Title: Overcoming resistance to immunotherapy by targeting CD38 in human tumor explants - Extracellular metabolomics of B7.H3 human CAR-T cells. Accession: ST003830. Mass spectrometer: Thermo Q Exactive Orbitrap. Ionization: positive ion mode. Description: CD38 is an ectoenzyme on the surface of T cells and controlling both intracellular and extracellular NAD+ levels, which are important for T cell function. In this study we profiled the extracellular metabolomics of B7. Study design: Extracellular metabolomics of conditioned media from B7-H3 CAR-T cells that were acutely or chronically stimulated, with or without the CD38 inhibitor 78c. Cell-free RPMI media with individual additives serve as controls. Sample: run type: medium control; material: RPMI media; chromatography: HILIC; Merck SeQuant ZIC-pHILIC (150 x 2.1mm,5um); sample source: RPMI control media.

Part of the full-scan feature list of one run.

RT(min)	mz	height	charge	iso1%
2.22	163.098	6.2e5	-	-
2.22	181.109	6.1e5	-	-
2.22	390.089	5.8e5	-	-
2.22	165.102	5.3e5	-	-
2.22	385.243	5.2e5	-	-
2.22	165.113	4.9e5	-	-
2.22	212.128	4.0e5	-	-
2.22	333.189	4.0e5	-	-
2.22	245.139	3.6e5	-	-
2.22	310.213	3.5e5	-	-
2.22	249.087	3.5e5	-	-
2.24	124.063	1.3e6	-	-
2.24	274.201	8.7e5	-	-
2.24	165.066	7.6e5	-	-
2.24	180.066	5.1e5	-	-
2.24	324.119	4.4e5	-	-
2.24	271.165	3.9e5	-	-
2.26	358.207	1.6e6	1	19
2.26	215.085	1.0e6	-	-
2.26	200.146	6.7e5	-	-
2.26	383.227	5.7e5	-	-
2.26	261.122	4.8e5	-	-
2.26	187.144	3.9e5	-	-
2.26	405.141	3.7e5	-	-
2.28	225.087	2.1e6	-	-
2.28	136.076	1.1e6	-	-
2.28	178.097	7.2e5	-	-
2.28	133.086	6.0e5	-	-
2.28	194.085	5.9e5	-	-
2.30	274.092	1.1e6	-	-
2.30	234.078	9.6e5	-	-
2.30	123.040	5.9e5	-	-
2.30	133.076	5.4e5	-	-
2.30	244.082	4.3e5	-	-
2.32	200.056	8.5e5	-	-
2.32	177.112	7.8e5	-	-
2.32	169.061	5.2e5	-	-
2.32	153.102	4.8e5	-	-
2.34	183.113	2.1e6	-	-
2.34	166.050	1.0e6	-	-
2.34	159.092	9.4e5	-	-
2.34	139.123	7.4e5	-	-
2.34	233.104	5.9e5	-	-
2.34	140.034	4.2e5	-	-
2.36	181.097	1.2e6	-	-
2.36	269.113	6.1e5	-	-
2.38	217.105	2.0e6	1	9
2.38	194.118	6.8e5	-	-
2.38	274.129	5.0e5	-	-
2.38	167.073	4.2e5	-	-
2.38	146.060	3.5e5	-	-
2.40	213.087	3.3e6	-	-
2.40	250.119	2.4e6	1	13
2.40	206.093	1.6e6	-	-
2.40	193.098	1.3e6	-	-
2.40	144.048	1.2e6	-	-
2.40	142.061	9.0e5	-	-
2.40	186.113	6.5e5	-	-
2.40	154.050	6.4e5	-	-
2.40	308.124	3.8e5	-	-
2.40	117.102	3.6e5	-	-
2.42	384.129	1.4e6	1	19
2.42	139.087	1.3e6	-	-
2.42	214.091	1.1e6	-	-
2.42	138.079	9.4e5	-	-
2.42	241.082	8.2e5	-	-
2.42	270.109	5.1e5	-	-
2.42	211.046	4.9e5	-	-
2.42	171.065	4.6e5	-	-
2.42	169.086	4.3e5	-	-
2.42	179.082	4.1e5	-	-
2.42	221.092	3.9e5	-	-
2.44	132.102	1.8e6	-	-
2.44	196.097	5.1e5	-	-
2.45	195.077	3.0e6	1	12
2.45	214.108	1.3e6	-	-
2.45	136.063	1.1e6	-	-
2.45	199.072	1.0e6	-	-
2.45	168.078	6.8e5	-	-
2.45	173.129	5.2e5	-	-
2.45	120.068	4.8e5	-	-
2.45	203.103	3.8e5	-	-
2.47	137.082	3.0e6	-	-
2.47	122.071	2.3e6	-	-
2.47	110.071	2.1e6	-	-
2.47	136.087	1.7e6	-	-
2.47	154.098	1.5e6	-	-
2.47	121.076	1.5e6	-	-
2.47	152.082	1.4e6	-	-
2.47	149.082	1.1e6	-	-
2.47	170.093	9.6e5	-	-
2.47	160.076	9.5e5	-	-
2.47	208.108	9.1e5	-	-
2.47	283.030	8.6e5	-	-
2.47	117.066	8.6e5	-	-
2.47	124.076	8.6e5	-	-
2.47	206.104	8.1e5	-	-
2.47	227.139	6.7e5	-	-
2.47	191.093	6.1e5	-	-
2.47	175.119	6.0e5	-	-
2.47	201.076	5.8e5	-	-
2.47	188.093	4.6e5	-	-
2.47	200.092	3.7e5	-	-
2.47	238.119	3.7e5	-	-
2.47	213.124	3.6e5	-	-
2.47	153.036	3.6e5	-	-
2.49	127.039	3.3e6	1	7
2.49	227.176	1.0e6	-	-
2.49	85.040	6.8e5	-	-
2.49	144.066	6.7e5	-	-
2.49	109.076	6.6e5	-	-
2.51	140.082	2.4e6	-	-
2.51	138.066	1.6e6	-	-
2.51	98.071	1.6e6	-	-
2.51	73.076	1.5e6	-	-
2.51	163.098	1.2e6	-	-
2.51	125.082	1.2e6	-	-
2.51	193.109	1.1e6	-	-
2.51	167.074	7.0e5	-	-
2.51	168.079	5.4e5	-	-
2.51	184.108	4.7e5	-	-
2.53	198.053	2.4e6	-	-
2.53	222.053	2.3e6	-	-
2.53	220.082	6.2e5	-	-
2.53	271.056	5.0e5	-	-
2.55	184.097	5.1e5	-	-
2.55	304.139	5.1e5	-	-
2.55	285.108	4.1e5	-	-
2.57	295.093	6.1e5	-	-
2.57	157.072	5.2e5	-	-
2.57	317.075	5.0e5	-	-
2.57	257.063	4.5e5	-	-
2.57	156.102	4.4e5	-	-
2.59	247.108	6.5e5	-	-
2.59	138.092	6.2e5	-	-
2.59	236.103	4.8e5	-	-
2.59	300.108	4.5e5	-	-
2.59	277.082	4.4e5	-	-
2.59	271.043	4.3e5	-	-
2.61	130.086	1.4e6	-	-
2.61	260.186	1.4e6	-	-
2.61	175.087	6.7e5	-	-
2.61	271.093	3.6e5	-	-
2.63	127.050	2.0e6	-	-
2.63	156.139	1.1e6	-	-
2.63	182.045	7.9e5	-	-
2.63	139.050	7.3e5	-	-
2.63	113.035	6.1e5	-	-
2.63	182.081	6.1e5	-	-
2.63	174.113	5.6e5	-	-
2.63	218.139	3.8e5	-	-
2.65	76.039	1.3e6	-	-
2.65	116.017	1.1e6	-	-
2.65	208.097	7.8e5	-	-
2.65	269.139	6.1e5	-	-
2.65	243.106	5.1e5	-	-
2.67	173.079	1.9e6	-	-
2.67	85.076	1.6e6	-	-
2.67	147.056	8.2e5	-	-
2.67	112.112	5.7e5	-	-
2.67	169.076	4.8e5	-	-
2.67	110.060	4.7e5	-	-
2.67	230.066	4.3e5	-	-
2.69	89.060	1.4e6	-	-
2.69	112.076	3.5e5	-	-
2.71	183.077	2.9e6	1	10
2.71	95.061	1.0e6	-	-
2.73	137.082	3.6e6	-	-
2.73	101.071	3.4e6	-	-
2.73	97.076	2.3e6	-	-
2.73	156.077	2.0e6	-	-
2.73	122.071	2.0e6	-	-
2.73	145.097	2.0e6	-	-
2.73	117.066	1.9e6	-	-
2.73	152.082	1.8e6	-	-
2.73	179.093	1.7e6	-	-
2.73	202.108	1.6e6	-	-
2.73	170.093	1.5e6	-	-
2.73	193.109	1.5e6	-	-
2.73	163.098	1.3e6	-	-
2.73	155.093	1.3e6	-	-
2.73	141.077	1.3e6	-	-
2.73	158.093	1.2e6	-	-
2.73	149.082	1.2e6	-	-
2.73	128.082	1.2e6	-	-
2.73	139.098	1.2e6	-	-
2.73	102.066	1.1e6	-	-
2.73	167.093	1.1e6	-	-
2.73	169.109	1.1e6	-	-
2.73	228.087	1.1e6	-	-
2.73	114.066	1.1e6	-	-
2.73	115.087	1.0e6	-	-
2.73	123.067	1.0e6	-	-
2.73	131.082	1.0e6	-	-
2.73	153.066	1.0e6	-	-
2.73	194.104	1.0e6	-	-
2.73	323.106	9.4e5	-	-
2.73	168.113	8.9e5	-	-
2.73	165.077	8.9e5	-	-
2.73	99.055	8.8e5	-	-
